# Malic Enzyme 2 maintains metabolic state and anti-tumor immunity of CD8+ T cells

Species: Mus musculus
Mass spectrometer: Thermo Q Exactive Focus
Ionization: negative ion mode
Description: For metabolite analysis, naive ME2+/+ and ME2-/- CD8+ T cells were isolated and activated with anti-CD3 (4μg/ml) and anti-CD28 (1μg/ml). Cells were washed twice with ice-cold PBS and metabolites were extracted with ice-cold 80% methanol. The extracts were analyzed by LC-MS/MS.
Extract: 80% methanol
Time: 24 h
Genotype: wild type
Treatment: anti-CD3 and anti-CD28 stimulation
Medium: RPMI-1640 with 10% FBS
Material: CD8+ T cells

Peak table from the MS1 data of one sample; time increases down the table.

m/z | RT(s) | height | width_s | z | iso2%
179.989 | 6 | 1.9e5 | 5 | - | -
179.038 | 7 | 2.4e5 | 7 | - | -
182.989 | 8 | 6.0e5 | 15 | - | -
154.948 | 8 | 5.9e5 | 9 | - | -
162.960 | 8 | 3.8e5 | 8 | - | -
73.030 | 10 | 7.0e5 | 11 | - | -
141.924 | 11 | 5.4e5 | 31 | - | -
126.905 | 12 | 2.8e5 | 6 | - | -
106.041 | 14 | 7.7e5 | 4 | - | -
146.966 | 15 | 1.8e6 | 11 | - | -
179.038 | 15 | 2.3e5 | 39 | - | -
89.025 | 16 | 5.8e5 | 32 | - | -
73.030 | 19 | 7.4e5 | 8 | - | -
126.905 | 21 | 3.2e5 | 15 | - | -
393.114 | 22 | 2.7e5 | 6 | 1 | -
146.966 | 23 | 1.7e6 | 6 | - | -
106.041 | 23 | 9.5e5 | 4 | - | -
109.041 | 23 | 1.5e5 | 4 | - | -
91.030 | 23 | 1.3e5 | 6 | - | -
94.980 | 24 | 2.2e5 | 7 | - | -
289.088 | 25 | 4.2e5 | 6 | 1 | -
134.973 | 25 | 7.5e5 | 18 | - | -
73.030 | 25 | 7.3e5 | 6 | - | -
513.136 | 25 | 1.4e5 | 9 | 1 | -
146.966 | 26 | 1.8e6 | 7 | - | -
197.061 | 30 | 9.2e5 | 6 | 1 | -
194.940 | 30 | 3.1e5 | 38 | - | -
106.041 | 31 | 8.3e5 | 4 | - | -
182.989 | 32 | 6.3e5 | 76 | - | -
112.986 | 34 | 1.0e6 | 55 | - | -
317.083 | 34 | 4.6e5 | 6 | 1 | -
146.966 | 35 | 1.9e6 | 6 | - | -
106.041 | 37 | 5.6e5 | 5 | - | -
155.002 | 38 | 3.7e5 | 36 | - | -
159.010 | 40 | 7.8e5 | 7 | - | -
135.045 | 40 | 1.5e5 | 7 | - | -
213.056 | 41 | 9.6e5 | 6 | 1 | -
121.030 | 42 | 1.0e6 | 8 | 1 | -
96.978 | 43 | 3.1e5 | 36 | - | -
159.010 | 44 | 8.2e5 | 12 | - | -
134.973 | 44 | 6.6e5 | 18 | - | -
126.905 | 44 | 2.8e5 | 5 | - | -
76.970 | 45 | 2.1e6 | 7 | - | -
106.041 | 49 | 4.6e5 | 5 | - | -
180.992 | 50 | 3.3e5 | 11 | - | -
141.924 | 51 | 5.3e5 | 22 | - | -
179.038 | 52 | 2.4e5 | 20 | - | -
76.970 | 54 | 2.1e6 | 13 | - | -
146.966 | 55 | 2.0e6 | 20 | - | -
116.929 | 55 | 5.3e5 | 7 | - | -
159.010 | 57 | 6.8e5 | 11 | - | -
205.160 | 59 | 1.2e6 | 5 | - | -
155.002 | 59 | 3.7e5 | 13 | - | -
333.077 | 59 | 1.8e5 | 9 | 1 | -
121.030 | 60 | 5.2e5 | 13 | - | -
156.955 | 60 | 1.9e5 | 73 | - | -
76.970 | 62 | 2.1e6 | 56 | - | -
73.030 | 62 | 8.0e5 | 8 | - | -
199.171 | 63 | 9.5e5 | 10 | - | -
159.010 | 63 | 7.1e5 | 12 | - | -
178.984 | 63 | 1.6e5 | 14 | - | -
116.929 | 64 | 5.4e5 | 19 | - | -
134.973 | 65 | 7.0e5 | 13 | - | -
180.992 | 67 | 3.0e5 | 33 | - | -
73.030 | 68 | 8.6e5 | 9 | - | -
121.030 | 73 | 6.0e5 | 17 | - | -
179.038 | 73 | 2.8e5 | 8 | - | -
154.948 | 73 | 4.9e5 | 17 | - | -
194.940 | 73 | 3.0e5 | 17 | - | -
179.989 | 73 | 2.6e5 | 73 | - | -
276.800 | 75 | 1.5e5 | 11 | - | -
126.905 | 77 | 3.6e5 | 13 | - | -
106.041 | 80 | 7.1e5 | 4 | - | -
121.030 | 81 | 5.5e5 | 5 | - | -
179.038 | 81 | 2.2e5 | 5 | - | -
116.929 | 82 | 5.0e5 | 11 | - | -
194.940 | 82 | 2.8e5 | 15 | - | -
120.017 | 82 | 2.5e5 | 72 | - | -
159.010 | 85 | 7.0e5 | 11 | - | -
178.984 | 85 | 1.4e5 | 30 | - | -
121.030 | 86 | 5.8e5 | 8 | - | -
179.038 | 86 | 2.5e5 | 28 | - | -
141.924 | 87 | 5.5e5 | 48 | - | -
112.986 | 89 | 1.1e6 | 46 | - | -
134.973 | 90 | 6.5e5 | 52 | - | -
157.124 | 91 | 4.9e5 | 17 | - | -
154.948 | 91 | 4.5e5 | 12 | - | -
120.021 | 92 | 1.7e5 | 76 | 1 | -
199.171 | 93 | 1.1e6 | 39 | - | -
179.989 | 93 | 2.7e5 | 22 | - | -
265.904 | 93 | 1.4e5 | 67 | - | -
106.041 | 94 | 1.6e6 | 4 | - | -
83.025 | 94 | 9.7e5 | 12 | - | -
159.010 | 94 | 6.5e5 | 14 | - | -
109.041 | 94 | 1.8e5 | 5 | - | -
91.030 | 94 | 1.6e5 | 5 | - | -
162.983 | 95 | 2.5e5 | 9 | - | -
194.940 | 97 | 3.0e5 | 9 | - | -
198.966 | 100 | 1.4e5 | 9 | - | -
205.160 | 101 | 1.4e6 | 53 | - | -
